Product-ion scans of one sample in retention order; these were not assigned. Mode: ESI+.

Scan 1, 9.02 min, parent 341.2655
strong (>30%): 341.2666
medium (5-30%): 184.8920 171.9906 107.9660 251.9063 313.1283 80.9437 317.1372 339.3568 318.1470 190.8978 291.9930 339.2177 298.8919

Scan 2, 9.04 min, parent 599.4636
strong (>30%): 599.4654
medium (5-30%): 360.7751 301.2129 522.9662 403.0713 177.1177 133.0966 436.0067 581.4429 230.9710 511.1769 384.9052 206.1095 90.9737 191.9044 237.2184 309.2846 513.0934 594.3560 161.0811 295.9503 195.9991 321.2264 580.6139 503.7519 437.2196 441.2861 452.7140

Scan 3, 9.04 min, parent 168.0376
strong (>30%): 151.0099 168.0364 152.8157
medium (5-30%): 133.9327

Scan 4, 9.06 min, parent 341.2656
strong (>30%): 341.2671
medium (5-30%): 302.8642 90.9736 282.1412 325.2531 236.0226 327.9296 80.9473 297.1347 322.3198 281.0336 339.2542 96.0347 162.9104 295.1163 298.8609 249.9223 162.9992 184.8811
weak (<5%): 268.8609

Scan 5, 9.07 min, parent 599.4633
strong (>30%): 599.4609 553.7099 548.8649 579.9958 597.4646
medium (5-30%): 347.1538 596.8883 362.9342 597.9136 159.9677 258.8924 319.2249 109.1030 260.1157 317.2044 596.4513 562.4780 226.9491 348.7966 282.8428 342.7747 486.7724 153.0615 531.7861 581.4604 319.2542 583.4675 264.8502

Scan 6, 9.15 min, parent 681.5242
strong (>30%): 681.5266
medium (5-30%): 551.3279 663.4550 664.4598 383.1407 439.1996 495.2663 607.3882 569.3868 567.4230 569.4243 677.4489 679.5275 190.9022 149.9929 265.1966 641.3555 613.2256 666.6829 679.4462 374.2274 186.1294 279.1905 409.6715 453.9626 384.1388 552.3311 251.0393

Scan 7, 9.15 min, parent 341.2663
strong (>30%): 341.2657
medium (5-30%): 175.9615 253.9170 258.0167 318.1399 205.0975 339.3458 259.1356 105.0343 141.0889 254.8682 212.9523 282.8195 336.1782 176.0027
weak (<5%): 323.2950 97.9476 324.8232

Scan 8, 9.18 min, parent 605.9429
strong (>30%): 307.2594 363.2372 603.4189 184.9001 161.1365 361.2508 213.2192 407.2807 211.1776 168.0324 239.1696 327.7676 178.1348 605.9360 437.2277 134.0845 333.1777 255.2333 372.7711 586.4339 363.8816 173.1500 308.2610 598.1177 117.0998 124.1271 301.2162 316.2173

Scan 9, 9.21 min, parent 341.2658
strong (>30%): 341.2689
medium (5-30%): 248.9410 265.0606 299.8894 278.1186 283.1506 295.1164 339.2579 191.9429 258.9468 302.8297 306.9500 339.2853 190.9005 263.1416 302.7190
weak (<5%): 339.0163 180.8702

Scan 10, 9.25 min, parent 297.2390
strong (>30%): 297.2387 182.8974 184.8870 256.9240 253.7211
medium (5-30%): 250.8823 252.8858 251.9099 210.8892 233.8992

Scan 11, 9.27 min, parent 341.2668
strong (>30%): 341.2664
medium (5-30%): 96.9274 339.3393 200.1966 102.0930 218.8680 192.9059 326.7292 295.0830 284.8029 190.9037 90.9739 132.9960 339.2585 303.1419 171.9545 296.7929 281.7380 238.2581
weak (<5%): 183.9799

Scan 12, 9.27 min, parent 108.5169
strong (>30%): 99.5143 99.6115

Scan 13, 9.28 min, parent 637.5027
strong (>30%): 357.1746 637.4963 325.2779 635.7331 123.1195 635.5032 635.4015
medium (5-30%): 307.2609 197.1507 243.0660 536.6489 204.0318 589.6317 190.9999 257.2452 90.9758 343.2876 347.7847 131.0840 575.6536 258.1004 309.2748 424.7297 606.7216 356.3790 160.1392 209.0745 203.0253

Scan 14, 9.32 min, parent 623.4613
strong (>30%): 623.4641 343.2223
medium (5-30%): 325.2126 281.2473 621.5032 344.2245 345.2330 266.1526 197.1541 228.7738 111.0825 163.1517 295.1472 343.6530 245.2274 264.2416 183.1385 193.1982 189.1631 282.3217 616.6620 309.2812 244.9131 579.4941 618.5740 486.5535 561.7196 619.6473

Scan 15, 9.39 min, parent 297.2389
strong (>30%): 297.2411
medium (5-30%): 201.0242 234.8974 211.1116 111.0554 184.8896 80.9439 251.9004 256.9135 295.1783 252.8709 282.1784 107.9847 167.9194 230.7508
weak (<5%): 187.0748

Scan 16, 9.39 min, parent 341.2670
strong (>30%): 341.2663
medium (5-30%): 220.1195 298.8752 339.2914 327.2035 268.2456 320.1292 191.0629 107.9682 112.0823 191.9019 313.9031 284.8194 175.9555 210.0643 210.2142 338.0622 318.0695

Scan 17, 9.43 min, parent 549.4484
strong (>30%): 549.4483 527.9929
medium (5-30%): 481.0048 475.8391 211.0391 486.1414 335.2277 497.2654 537.7445 226.9523 152.0083 410.9362 162.0616 398.2843 184.8840 491.4067 364.1702 475.3102 192.0808 476.3013 416.7598 216.9373 352.6876 501.7685 511.3120 217.9303 538.4916 356.8364

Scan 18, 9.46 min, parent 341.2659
strong (>30%): 341.2675
medium (5-30%): 339.2995 256.8271 162.9095 202.9990 80.9473 277.1117 337.7437 326.1718 282.3150 216.9453 203.0471 327.7570 206.8922 316.9037
weak (<5%): 211.1026

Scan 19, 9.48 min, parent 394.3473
strong (>30%): 394.3482
medium (5-30%): 226.9494 323.2538 336.2718 194.8960 134.1032 322.8810 297.2380 185.0112 184.8977 349.1983 258.9568 325.8778 372.2039 158.9588 224.0359 227.9539 90.9738 316.6812 185.8829 190.9090 375.3055 322.2516 236.1391 312.8403 355.1825 355.8084 329.7038

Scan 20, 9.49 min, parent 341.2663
strong (>30%): 341.2651 80.9466 107.9702
medium (5-30%): 162.9081 216.9192 339.2950 192.9057 242.9418 190.9063 226.9525 339.2035 324.2112 184.8977 190.9832

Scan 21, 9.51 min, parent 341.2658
strong (>30%): 341.2656
medium (5-30%): 227.1624 162.9033 185.1521 324.2080 213.1560 339.2808 80.9475 223.2424 274.8204 254.0064

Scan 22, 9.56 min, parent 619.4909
strong (>30%): 619.4913
medium (5-30%): 135.1181 284.8228 167.1423 506.6659 135.0025 107.0859 192.0755 295.1612 505.7669 97.1016 263.2323 471.0942 221.1973 235.9620 321.2866 410.8600 91.0553 421.2281 601.5221 311.1829 161.1343 342.8306 389.0903 617.8925 123.1128 165.1666 452.7399

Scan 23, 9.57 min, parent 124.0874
strong (>30%): 124.0868
medium (5-30%): 75.9474

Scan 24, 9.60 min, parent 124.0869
strong (>30%): 124.0870
medium (5-30%): 92.0139

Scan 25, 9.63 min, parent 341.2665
strong (>30%): 341.2664
medium (5-30%): 125.0324 302.8193 176.9930 301.0645 202.8772

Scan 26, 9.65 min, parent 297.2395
strong (>30%): 297.2405 184.8874 90.9755
medium (5-30%): 214.9761 226.9461 145.0192 238.1009 117.9597 274.9613 215.8952 252.8631 281.0103
weak (<5%): 224.9708

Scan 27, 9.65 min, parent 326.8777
strong (>30%): 158.9626 90.9765 284.8759 104.0119 176.9692 261.8970 243.8780 184.8892 238.8776 257.9304 279.9216
medium (5-30%): 325.2658 263.8841 103.0188 132.9864 284.8088 215.9011 262.8965

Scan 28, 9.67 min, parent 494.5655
strong (>30%): 494.5624
medium (5-30%): 472.6788 158.9613 465.7894 410.4247 131.0678 162.9030 371.1727 107.9661 446.7909 104.0060 327.1709 449.3831
weak (<5%): 318.8746 448.8383 480.3817 353.8123 293.1324 410.7711 481.3669 300.8475 428.4478 449.7582 361.7653 159.0741 331.9563

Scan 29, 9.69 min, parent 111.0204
strong (>30%): 100.0165

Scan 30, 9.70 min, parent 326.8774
strong (>30%): 158.9625 90.9753 245.8849 138.8172
medium (5-30%): 96.9174 184.8948 262.9033 302.8646 263.8891 179.8985 260.8476 225.1351 236.8941 284.9116 279.9087 325.2751 193.1624 269.9151 325.3001 212.8713 243.8845 210.8862 235.9038 287.9075 261.8872 201.9638 305.9585 282.2718

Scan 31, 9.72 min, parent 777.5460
strong (>30%): 709.5563 710.5640
medium (5-30%): 416.2644 299.1049 354.8747 596.4706 582.8816 606.6758 258.0103 713.5762 307.2565 712.5646 267.9977 148.0901 297.0867 546.6455 241.9292 347.1760 303.0338 361.0355 640.5701 292.2919 343.2129 454.8406 442.7780 547.3755 237.1846 299.0637

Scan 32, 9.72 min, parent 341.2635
strong (>30%): 341.2672
medium (5-30%): 106.9499 284.2521 90.9793 225.0752 296.8948 139.9624 191.9016 175.0833 300.1579
weak (<5%): 231.1522

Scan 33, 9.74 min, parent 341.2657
strong (>30%): 341.2677
medium (5-30%): 107.9768 311.2557 283.2573 339.2758 158.9634 137.1379 231.8840 192.8969 216.9274 163.9039 185.8906 175.9550 162.9077

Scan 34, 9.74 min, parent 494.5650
strong (>30%): 494.5638
medium (5-30%): 158.9648 318.8740 174.9911 221.9188 449.3906 133.0872 379.8279 347.7835 326.8718 446.8614 297.2441 432.3029
weak (<5%): 91.9832 184.8891 320.8615 83.0245 208.9128 258.8825 314.8046 162.9026 329.8185 404.7567 310.8315 378.8250 294.2424 406.7429 232.9053

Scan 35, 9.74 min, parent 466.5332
strong (>30%): 466.5338
medium (5-30%): 184.8918 104.0139 421.3576 195.1287 216.1025 447.3322 430.1232 422.3498 297.2441 371.8233 113.1325 268.8248 302.8328 352.7990 426.8558 451.3528 239.1541 284.8119
weak (<5%): 252.8756 370.7661 302.8640 464.5186 459.3785 464.4286 184.9161 335.4055 463.7606

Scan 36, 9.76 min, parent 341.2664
strong (>30%): 341.2666
medium (5-30%): 169.8669 90.9735 195.1064 174.9569 190.9057 179.0671 339.2941 190.0771 284.8219 312.8922

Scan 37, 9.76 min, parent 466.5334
strong (>30%): 466.5376
medium (5-30%): 85.1078 190.9010 384.7603 335.8898 239.1540 270.7840 271.3109 300.9193 256.2344 298.8606 352.8044 431.1050 284.8051 171.0063 287.1921 342.7854 158.9636 327.9941 464.2358 375.1427 447.3994 226.9548 295.2424 297.0796
weak (<5%): 464.9986 252.8692 367.2527

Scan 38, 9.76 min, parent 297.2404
strong (>30%): 297.2411 184.8924
medium (5-30%): 162.9026 185.8933 223.0990 213.0071 90.9716

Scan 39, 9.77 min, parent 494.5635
strong (>30%): 494.5651
medium (5-30%): 355.7962 277.8000 357.1512 268.9649 90.9830 449.3568 492.5478 218.1325 449.3989 151.1001 479.3966 323.8918 158.9653 310.8209 491.0180 242.2785 190.9003 326.8718 352.8101 446.8235 475.4392 446.7184 408.7822
weak (<5%): 284.9260 262.9510 328.1957 420.0283

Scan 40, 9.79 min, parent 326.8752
strong (>30%): 158.9625 90.9794 263.8942 224.9857 286.9061 310.2326 325.2552 279.8966 262.8964 239.8741 261.8724 261.8975 309.2599 245.8876
medium (5-30%): 116.9707 190.9004 294.0380 258.0102 128.9618 141.0676 284.9060 184.8919 159.9727 162.9053 265.1705 325.2244

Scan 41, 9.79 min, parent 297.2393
strong (>30%): 297.2371 129.9888 216.9920 184.8919 204.1050
medium (5-30%): 252.8757 185.8880

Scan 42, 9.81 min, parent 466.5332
strong (>30%): 466.5334
medium (5-30%): 352.7934 129.9889 252.8855 197.1587 365.2218 270.3168 354.8675 350.9276 259.0525 300.8577 353.8047 244.8416 400.8115 107.9681 184.8898 230.8744 296.8641 463.8812 253.8759 447.3833 183.2145 421.3538
weak (<5%): 226.9537 344.8134 462.9525 284.8191 463.7570

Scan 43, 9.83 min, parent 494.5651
strong (>30%): 494.5676
medium (5-30%): 158.9613 465.8017 158.9112 301.1960 176.9800 326.9660 184.8900 133.9789 190.8952 267.1361 206.8896 463.3764 465.7588 479.4237 226.9464 346.7803 202.8944 296.8576 388.3337 345.8221 352.7961 381.8228 449.3874 243.2827 378.8259 446.8120 90.9794

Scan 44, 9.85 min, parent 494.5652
strong (>30%): 494.5664
medium (5-30%): 184.8916 135.0071 486.8169 268.2943 271.1184 407.1689 82.9431 90.9681 190.9098 227.9508 305.8160 310.8426 414.6887 242.8518 449.3915 252.8831 327.8797 291.0904 309.2080 305.7777 326.8833 323.8890 407.7427 158.9657 481.4585 489.5226
weak (<5%): 300.8303

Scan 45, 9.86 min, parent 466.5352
strong (>30%): 466.5342
medium (5-30%): 299.8587 82.9902 315.1616 242.2804 184.8868 190.9007 278.8089 302.8231 421.3562 90.9737 464.1084 369.8526 252.8793 284.8427 352.7960 356.0183 206.8638 400.8157 420.8037 415.2961
weak (<5%): 437.5193 464.3611 145.1511

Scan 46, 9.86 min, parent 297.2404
strong (>30%): 297.2400 184.8898 252.8782
medium (5-30%): 233.9050 159.9705 90.9775 133.9742 227.9538 282.1315 229.8275
weak (<5%): 82.9450

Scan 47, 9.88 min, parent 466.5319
strong (>30%): 466.5348
medium (5-30%): 184.8904 352.8053 346.9168 339.2102 206.9207 396.9955 451.3527 376.8237 252.8916 287.1823 402.2413 259.9169 337.2542 417.6974 388.0667 202.9026
weak (<5%): 82.9448 310.1976 360.7635 242.2756 284.8222 350.8789 226.9521 300.7989 464.2920 203.0130 158.9661

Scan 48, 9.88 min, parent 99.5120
strong (>30%): 88.0005 99.5140

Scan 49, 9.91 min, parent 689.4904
strong (>30%): 621.5046 622.5101
medium (5-30%): 184.8880 624.5068 214.1522 115.1184 334.7982 299.8310 226.9505 308.2646 391.3557 389.3683 283.2578 301.2198 89.0686 272.1568 547.5712 173.1475 434.7042 558.3464 622.6151 484.8797 623.5140 331.9960 617.7238 624.8393 216.9160 329.2487

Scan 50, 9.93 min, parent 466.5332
strong (>30%): 466.5338
medium (5-30%): 184.8896 220.0930 270.3172 185.8911 227.9509 347.8883 158.9664 316.2922 352.8022 236.9647 160.9653 170.9834 265.1938 366.1575 238.8781 286.8057 358.1222 332.8156 90.9776 276.9764 226.9519 225.2606 208.9479 345.2015 397.2182
weak (<5%): 269.7978 464.8885

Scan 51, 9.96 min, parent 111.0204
strong (>30%): 97.0092 109.0187 98.0068 106.0148 100.0120 88.0036 101.0100 111.0200 89.0016 107.0126
medium (5-30%): 99.0129 88.0231 87.0024 97.0288 78.9977 96.0091 91.0068 79.0195 100.9664

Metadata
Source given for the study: Homo sapiens
MS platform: maXis
This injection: method: UPLC-Q-TOF maXis positive mode; material: personal beauty product
Dataset: Personal Beauty products used during T0 and T7-T9
Repository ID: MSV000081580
